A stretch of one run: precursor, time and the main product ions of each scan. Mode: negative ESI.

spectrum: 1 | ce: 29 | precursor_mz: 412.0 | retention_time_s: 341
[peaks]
241.4   15
269.4   24
275.3   37
277.2   13
280.7   32
281.4   11
286.2   12
313.4   12
327.0   14
331.2   12
340.8   16
349.6   43
353.3   22
354.2   37
363.4   15
365.4   69
366.5   48
367.3   59
368.2   45
369.2   31
375.3   14
379.2   13
380.3   14
382.6   11
383.6   24
385.3   35
393.1   100
394.2   18
//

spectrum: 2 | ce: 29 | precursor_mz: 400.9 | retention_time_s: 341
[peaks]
151.0   10
219.5   11
234.9   14
254.4   14
266.9   14
282.4   40
283.4   13
300.3   14
303.1   18
311.0   100
312.1   56
329.4   18
338.3   18
340.9   17
350.9   13
353.0   11
356.6   72
357.3   26
358.3   10
367.5   38
368.3   30
369.2   26
371.2   29
373.2   33
383.4   60
384.3   23
385.5   29
386.2   20
//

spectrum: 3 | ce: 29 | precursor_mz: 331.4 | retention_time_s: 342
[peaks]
313.2   100
314.2   25
331.3   24
//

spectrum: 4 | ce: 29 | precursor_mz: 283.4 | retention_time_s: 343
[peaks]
220.8   3
239.3   5
265.2   60
266.3   11
283.3   100
//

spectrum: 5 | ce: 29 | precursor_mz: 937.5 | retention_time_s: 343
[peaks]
555.3   33
905.5   6
907.7   100
908.7   17
//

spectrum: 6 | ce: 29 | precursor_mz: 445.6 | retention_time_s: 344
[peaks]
191.0   11
295.3   5
313.3   100
314.3   19
331.4   17
415.4   39
416.4   13
427.5   14
428.5   5
//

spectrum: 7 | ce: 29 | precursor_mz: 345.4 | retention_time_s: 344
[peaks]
313.3   100
314.3   23
331.3   29
332.3   7
//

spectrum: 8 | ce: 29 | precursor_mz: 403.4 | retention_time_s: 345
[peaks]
148.9   11
313.3   79
314.4   16
331.4   15
387.4   100
388.3   31
//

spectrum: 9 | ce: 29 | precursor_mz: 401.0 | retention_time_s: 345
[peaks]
246.1   5
250.2   5
267.3   7
269.1   19
281.4   4
283.3   33
293.6   5
295.0   5
297.5   6
309.2   4
311.2   72
312.2   21
326.3   11
327.4   36
339.4   100
356.6   17
357.4   34
359.5   8
364.1   4
365.4   5
369.3   6
370.2   5
382.8   9
383.6   32
384.5   5
385.4   21
386.4   10
400.8   33
//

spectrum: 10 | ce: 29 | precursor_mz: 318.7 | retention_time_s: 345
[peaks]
297.3   13
298.4   72
299.5   17
318.5   100
//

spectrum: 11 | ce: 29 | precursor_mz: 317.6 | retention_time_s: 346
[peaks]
284.9   7
294.7   4
296.7   7
297.9   41
298.7   100
317.6   34
//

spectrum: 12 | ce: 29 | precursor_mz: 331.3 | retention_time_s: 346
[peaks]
313.3   100
314.3   17
331.3   23
//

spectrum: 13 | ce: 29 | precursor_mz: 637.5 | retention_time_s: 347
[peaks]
316.9   12
317.5   95
318.5   100
505.4   22
506.4   8
//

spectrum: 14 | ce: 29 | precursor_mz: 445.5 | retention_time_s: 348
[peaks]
191.1   11
295.3   5
313.4   100
314.3   19
331.3   18
332.4   4
415.3   39
416.5   13
427.4   14
428.4   5
//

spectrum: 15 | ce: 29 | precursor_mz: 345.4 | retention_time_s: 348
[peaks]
313.3   100
314.3   23
331.3   27
332.4   6
//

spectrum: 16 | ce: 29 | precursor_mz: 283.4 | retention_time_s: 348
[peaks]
252.1   4
265.3   87
266.3   13
283.3   100
//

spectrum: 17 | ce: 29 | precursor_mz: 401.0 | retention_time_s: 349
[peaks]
158.1   6
201.1   16
212.4   6
217.3   9
219.0   12
243.1   7
269.2   28
275.8   8
280.2   37
283.4   100
289.1   6
294.7   17
309.0   6
311.2   41
312.2   16
317.6   11
329.5   11
355.5   13
356.5   34
357.4   22
369.3   11
371.1   22
373.3   11
383.4   22
384.3   17
385.2   73
386.1   13
400.7   59
//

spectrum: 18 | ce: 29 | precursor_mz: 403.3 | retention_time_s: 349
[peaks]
148.8   11
313.3   80
314.3   14
331.3   16
387.4   100
388.4   27
//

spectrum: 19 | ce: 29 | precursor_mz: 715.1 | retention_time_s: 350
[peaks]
283.2   100
532.6   4
533.6   10
625.6   5
683.6   4
//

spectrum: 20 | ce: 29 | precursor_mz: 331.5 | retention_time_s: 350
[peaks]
313.3   100
314.3   22
331.3   24
//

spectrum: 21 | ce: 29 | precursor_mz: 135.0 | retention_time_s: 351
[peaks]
90.8   100
103.9   4
115.9   5
116.8   12
134.9   59
//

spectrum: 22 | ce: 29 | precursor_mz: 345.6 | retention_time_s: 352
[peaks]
313.2   100
314.2   25
331.2   26
332.3   8
//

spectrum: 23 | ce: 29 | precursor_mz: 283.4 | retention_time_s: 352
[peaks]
265.1   86
266.2   17
283.2   100
//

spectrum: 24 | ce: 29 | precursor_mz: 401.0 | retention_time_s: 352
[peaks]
145.9   5
150.8   5
162.8   6
191.3   5
280.1   16
283.2   87
295.0   5
309.3   8
311.2   41
312.3   11
317.4   4
329.1   9
330.7   4
331.5   7
339.3   12
356.8   100
357.6   16
358.4   9
359.5   11
360.1   7
361.2   5
364.2   9
369.4   5
375.1   4
383.3   51
384.3   7
385.4   5
401.1   34
//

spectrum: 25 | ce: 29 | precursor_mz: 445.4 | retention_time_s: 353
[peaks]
190.9   12
295.3   5
313.3   100
314.3   20
331.3   18
332.4   4
415.4   39
416.4   12
427.5   13
428.5   4
//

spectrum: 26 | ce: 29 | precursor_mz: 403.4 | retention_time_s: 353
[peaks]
148.9   10
313.3   79
314.3   16
331.3   15
332.4   4
387.4   100
388.3   31
//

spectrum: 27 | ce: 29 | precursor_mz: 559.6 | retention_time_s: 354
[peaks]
427.4   100
428.4   31
//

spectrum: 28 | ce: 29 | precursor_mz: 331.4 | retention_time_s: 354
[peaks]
313.3   100
314.3   23
331.4   24
//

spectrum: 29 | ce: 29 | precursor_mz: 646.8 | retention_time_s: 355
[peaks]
237.2   6
263.3   21
347.4   14
364.3   32
365.4   60
366.4   17
367.5   4
390.5   100
391.5   23
392.5   7
406.5   19
407.6   5
598.7   14
599.8   5
614.6   32
615.7   16
616.8   85
617.7   35
627.7   74
628.6   40
629.6   15
//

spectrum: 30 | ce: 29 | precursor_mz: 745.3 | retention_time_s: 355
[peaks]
249.2   45
255.2   25
277.2   100
279.1   25
415.4   11
485.1   6
489.3   5
507.3   5
513.3   11
743.8   16
//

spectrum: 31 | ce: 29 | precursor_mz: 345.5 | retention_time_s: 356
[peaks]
313.3   100
314.3   24
331.3   27
332.3   7
//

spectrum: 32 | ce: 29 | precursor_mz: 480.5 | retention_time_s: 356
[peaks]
408.5   11
409.4   100
410.5   20
423.3   6
424.3   74
425.4   21
//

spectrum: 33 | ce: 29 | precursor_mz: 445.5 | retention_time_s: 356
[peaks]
191.0   13
295.2   5
313.2   100
314.2   22
331.3   18
332.3   4
415.4   39
416.4   12
427.4   14
428.4   5
//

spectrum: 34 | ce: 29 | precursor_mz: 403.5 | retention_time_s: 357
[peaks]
148.9   11
313.2   73
314.3   17
331.4   14
332.4   4
387.4   100
388.4   31
//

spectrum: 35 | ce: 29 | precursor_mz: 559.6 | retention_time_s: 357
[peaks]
427.5   100
428.6   29
//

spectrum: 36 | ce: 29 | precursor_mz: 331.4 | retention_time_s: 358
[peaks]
313.3   100
314.3   23
331.2   23
//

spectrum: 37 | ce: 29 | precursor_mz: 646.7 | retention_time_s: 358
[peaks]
237.2   9
263.2   24
347.5   13
364.4   32
365.4   63
366.4   13
367.4   7
390.4   100
391.4   35
392.6   9
406.3   19
407.5   5
598.6   17
599.7   6
614.7   32
615.9   24
616.7   80
617.7   38
627.7   100
628.8   52
629.7   17
//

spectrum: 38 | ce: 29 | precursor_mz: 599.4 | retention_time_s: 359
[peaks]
523.5   4
541.5   100
542.6   4
581.4   83
//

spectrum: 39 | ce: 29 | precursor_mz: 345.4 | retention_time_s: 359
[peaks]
313.3   100
314.3   23
331.3   26
332.3   7
//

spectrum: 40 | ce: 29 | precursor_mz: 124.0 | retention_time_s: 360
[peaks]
61.7   32
79.7   30
90.8   31
96.9   3
120.9   2
123.9   100
//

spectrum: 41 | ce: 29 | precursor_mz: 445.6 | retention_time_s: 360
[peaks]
191.0   13
295.3   6
313.4   100
314.3   19
331.4   18
332.3   4
415.5   39
416.4   13
427.4   15
428.5   4
//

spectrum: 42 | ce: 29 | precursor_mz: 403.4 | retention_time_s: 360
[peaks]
149.0   11
313.3   77
314.2   17
331.2   16
332.3   4
387.3   100
388.3   29
//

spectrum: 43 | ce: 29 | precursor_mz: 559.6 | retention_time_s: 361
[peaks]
427.5   100
428.4   33
//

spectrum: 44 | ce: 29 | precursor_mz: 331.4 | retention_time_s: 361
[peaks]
313.3   100
314.3   24
331.3   25
//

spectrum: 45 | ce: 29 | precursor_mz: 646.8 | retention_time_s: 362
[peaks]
237.2   6
263.2   23
264.3   5
347.4   12
364.4   37
365.4   61
366.4   15
367.4   5
390.5   93
391.4   27
392.5   8
406.4   18
407.5   5
598.6   15
599.7   7
614.7   34
615.9   25
616.7   79
617.7   34
627.7   100
628.7   50
629.7   19
//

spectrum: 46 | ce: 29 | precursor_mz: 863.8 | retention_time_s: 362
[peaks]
397.1   5
594.4   5
626.5   5
640.7   8
700.8   58
701.6   100
702.7   30
709.7   41
710.7   5
715.8   34
716.8   9
725.5   22
726.5   30
727.7   36
728.7   18
729.5   10
730.8   8
741.4   5
749.6   15
765.6   15
772.9   7
786.7   4
800.6   7
806.9   5
818.6   5
826.6   5
845.3   5
862.2   4
//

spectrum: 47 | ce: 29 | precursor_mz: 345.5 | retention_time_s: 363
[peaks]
313.3   100
314.2   21
331.3   26
332.3   7
//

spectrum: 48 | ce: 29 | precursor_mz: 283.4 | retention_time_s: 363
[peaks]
163.0   5
197.3   5
209.2   6
221.1   8
237.7   9
238.5   24
239.3   20
240.2   7
251.1   8
252.3   4
256.4   4
263.1   6
264.3   24
265.3   100
266.3   17
269.0   4
283.3   93
//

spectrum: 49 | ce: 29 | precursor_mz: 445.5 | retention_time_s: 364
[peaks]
190.9   13
295.4   5
313.3   100
314.3   21
331.3   18
332.5   4
415.4   39
416.5   12
427.4   15
428.5   6
//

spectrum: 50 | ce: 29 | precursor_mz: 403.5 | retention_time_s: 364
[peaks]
148.8   11
313.3   80
314.3   17
331.4   16
387.3   100
388.3   35
//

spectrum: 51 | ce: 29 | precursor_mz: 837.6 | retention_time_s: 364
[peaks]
559.4   100
560.5   26
//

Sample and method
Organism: Nicotiana tabacum
Preparation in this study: Lyophilized leaf (6 mg) extracted in methanol with recovery standards on a MicroLab STAR system; split for LC and GC. LC-MS on Thermo LTQ in positive and negative ion modes.
Strain: White Burley
Material: leaf
Method: LC-MS negative ion mode, Thermo LTQ
Dataset: M-CMV infected Nicotiana tabacum
